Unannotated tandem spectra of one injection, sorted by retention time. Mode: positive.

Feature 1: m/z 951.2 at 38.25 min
627.1:100 673.0:47 905.1:21 672.0:6 671.1:6 891.4:4 918.3:3 641.0:3 613.2:3 595.0:3 625.1:3 594.0:2 900.2:2 626.0:2 919.3:2 584.1:2

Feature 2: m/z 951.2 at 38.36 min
627.1:100 673.0:41 905.1:15 672.0:12 671.0:8 891.3:6 595.1:5 640.0:4 506.1:3 641.0:3 655.1:3 919.2:3 613.2:3 625.0:3 626.1:3 918.2:2 904.2:2 623.1:2

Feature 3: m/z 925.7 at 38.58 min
889.6:100 430.0:72 444.7:48 428.4:43 811.5:29 359.3:24 282.6:22 445.6:21 892.9:21 355.1:15 326.4:13 651.7:12 358.5:10 356.0:10 371.7:8 356.7:6

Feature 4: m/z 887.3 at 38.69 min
591.1:100 869.2:58 609.1:32 531.1:10 607.1:9 608.1:5 590.3:3

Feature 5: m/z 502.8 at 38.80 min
298.5:100 414.8:72 321.4:48 280.9:36 358.5:22 297.7:13 238.3:9 381.6:9 261.5:5 344.5:4 221.0:3 264.8:3 282.5:2 343.8:2 381.0:2

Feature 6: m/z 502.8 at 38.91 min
298.5:100 414.7:47 280.9:22 358.3:14 321.6:8 381.5:4 282.6:4 238.5:4 357.3:3 297.4:3 320.5:2

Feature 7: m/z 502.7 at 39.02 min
298.5:100 414.8:48 280.9:26 321.4:26 358.6:11 297.5:8 238.4:7 340.7:5 305.5:5 381.3:5 189.2:5 357.5:4 282.3:4 344.5:3 430.7:2 265.1:2

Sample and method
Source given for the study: six distinct collections of cyanobacteria
Mass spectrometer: LCQ Classic
Preparation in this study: Cyanobacterial extracts fractionated into nine fractions by polarity; LC-MS/MS on an LCQ Classic.
Fraction: A
Data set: Molecular networking as a dereplication strategy-Figure 3
MassIVE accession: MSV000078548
